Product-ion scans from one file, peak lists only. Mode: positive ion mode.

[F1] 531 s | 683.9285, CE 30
{96.8634, 5}
{105.0704, 100}
{106.0739, 12}
{121.0656, 3}
{133.0862, 17}
{177.1125, 4}
{225.1268, 7}
{251.1434, 4}
{329.1897, 5}

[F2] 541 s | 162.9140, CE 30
{51.2309, 26}
{51.7715, 30}
{61.5859, 35}
{76.2008, 32}
{82.9454, 29}
{89.6628, 29}
{105.0338, 100}
{143.6194, 28}

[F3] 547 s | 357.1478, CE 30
{59.9539, 4}
{59.9608, 5}
{59.9657, 4}
{59.9810, 10}
{59.9933, 6}
{60.0452, 9}
{60.9529, 4}
{61.0804, 4}
{67.0553, 5}
{75.0900, 3}
{96.8649, 9}
{105.0336, 3}
{111.0447, 4}
{357.1477, 100}

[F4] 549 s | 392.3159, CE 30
{54.8176, 6}
{56.7860, 7}
{61.6262, 8}
{83.1682, 8}
{88.8302, 8}
{96.8624, 19}
{231.7637, 7}
{262.1778, 100}
{277.4527, 7}

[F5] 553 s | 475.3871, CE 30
{194.1157, 100}

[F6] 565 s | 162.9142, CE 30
{105.0338, 100}
{116.9287, 45}

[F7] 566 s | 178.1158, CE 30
{56.0143, 14}
{58.0662, 53}
{101.8501, 11}
{119.0497, 100}

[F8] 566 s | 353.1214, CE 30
{57.0709, 43}
{59.0502, 10}
{59.9912, 23}
{80.9487, 15}
{88.0222, 15}
{90.9772, 15}
{96.8664, 12}
{100.0761, 10}
{112.0232, 11}
{116.0534, 100}
{148.0250, 13}
{172.1160, 58}
{204.0881, 21}
{270.7908, 10}

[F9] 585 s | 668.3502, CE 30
{57.0706, 4}
{60.9558, 6}
{73.0657, 7}
{102.9893, 4}
{140.1571, 4}
{183.1438, 4}
{283.2631, 62}
{311.2947, 67}
{337.0240, 7}
{393.0865, 13}
{506.5514, 4}
{525.1803, 40}
{581.2437, 100}
{637.3052, 21}

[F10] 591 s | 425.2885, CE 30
{59.9396, 2}
{59.9517, 4}
{60.9441, 1}
{89.0605, 2}
{96.8651, 3}
{145.8482, 1}
{294.2165, 1}
{294.9326, 1}
{302.8915, 1}
{321.1495, 1}
{344.7356, 1}
{348.9120, 1}
{357.1478, 2}
{425.2882, 100}

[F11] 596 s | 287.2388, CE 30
{109.1019, 3}
{121.1011, 3}
{163.1117, 3}
{217.1609, 2}
{242.9404, 2}
{287.2371, 100}

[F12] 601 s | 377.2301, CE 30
{57.0709, 100}
{89.0605, 4}
{96.8640, 3}
{100.0764, 17}
{156.1387, 51}

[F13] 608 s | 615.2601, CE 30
{59.9161, 5}
{510.2033, 3}
{539.2425, 100}

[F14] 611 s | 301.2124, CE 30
{50.9834, 12}
{74.9397, 14}
{82.0366, 12}
{96.8653, 16}
{111.0619, 12}
{162.1986, 13}
{164.9859, 12}
{184.1336, 13}
{240.2326, 27}
{245.8172, 12}
{246.2209, 16}
{287.1094, 13}
{293.2082, 12}
{301.2118, 100}

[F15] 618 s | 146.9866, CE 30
{61.3870, 6}
{64.9283, 9}
{65.5347, 5}
{105.2667, 6}
{109.2344, 5}
{111.9812, 5}
{123.9647, 100}
{134.4570, 6}

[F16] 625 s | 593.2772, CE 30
{65.9197, 5}
{73.9547, 3}
{105.9239, 3}
{203.8959, 3}
{310.3109, 11}
{324.1795, 3}
{460.2217, 3}
{478.8561, 3}
{533.2556, 96}
{533.3372, 4}
{534.2566, 4}
{565.2796, 3}
{579.8129, 3}
{593.2769, 100}

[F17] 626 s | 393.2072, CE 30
{57.0709, 48}
{59.9912, 21}
{60.0322, 21}
{96.8625, 10}
{96.8676, 8}
{104.8690, 8}
{116.0534, 100}
{165.8900, 8}
{172.1158, 71}
{204.0881, 22}
{215.9031, 7}
{247.8901, 8}
{294.1084, 8}
{318.9168, 8}

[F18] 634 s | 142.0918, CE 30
{53.0475, 24}
{59.0613, 100}
{60.0454, 30}
{96.8648, 88}

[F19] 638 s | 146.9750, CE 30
{60.8627, 9}
{60.8654, 8}
{64.9283, 7}
{110.8538, 6}
{123.9647, 100}

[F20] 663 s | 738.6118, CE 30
{55.0553, 10}
{73.0657, 100}
{96.8652, 3}
{145.1226, 6}

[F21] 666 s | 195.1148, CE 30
{60.9582, 6}
{89.0605, 100}
{133.0865, 18}
{151.0973, 7}

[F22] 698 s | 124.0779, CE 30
{83.0612, 100}
{107.0609, 22}

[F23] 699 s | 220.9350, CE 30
{90.9774, 100}

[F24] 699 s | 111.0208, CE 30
{61.0849, 2}
{69.9839, 3}
{70.0661, 4}
{78.9998, 3}
{88.0050, 100}
{97.0103, 71}
{101.0259, 4}
{106.0046, 3}
{106.0154, 5}

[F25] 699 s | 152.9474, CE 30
{70.9807, 5}
{84.0121, 6}
{88.9910, 7}
{102.0223, 38}
{103.0502, 5}
{107.0016, 18}
{108.9619, 18}
{111.0814, 6}
{111.9691, 5}
{112.0070, 12}
{112.0512, 5}
{120.0331, 14}
{130.0172, 100}
{148.0278, 24}

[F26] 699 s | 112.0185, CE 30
{70.9806, 5}
{79.9976, 4}
{84.0121, 3}
{88.0051, 6}
{88.9911, 13}
{89.0027, 100}
{95.0611, 10}
{97.0104, 4}
{98.0079, 79}
{102.0225, 15}
{102.0289, 3}
{107.0014, 24}
{107.0132, 7}

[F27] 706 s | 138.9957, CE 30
{97.0652, 4}
{113.9644, 8}
{121.0403, 100}

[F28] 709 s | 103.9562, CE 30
{60.0818, 4}
{62.9300, 100}
{97.0083, 3}

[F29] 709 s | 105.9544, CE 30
{60.0454, 4}
{60.0818, 5}
{60.8913, 2}
{60.9975, 3}
{64.9282, 100}
{70.0659, 2}
{88.0765, 2}
{96.8646, 3}
{97.0083, 3}

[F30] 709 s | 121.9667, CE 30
{56.0506, 100}
{60.8893, 59}
{60.8990, 64}
{66.9316, 43}
{71.9705, 38}
{81.0202, 39}
{89.0200, 40}
{94.0490, 49}
{94.0663, 42}
{95.0611, 60}
{96.8650, 69}
{103.9059, 39}
{104.0713, 73}
{114.0774, 39}
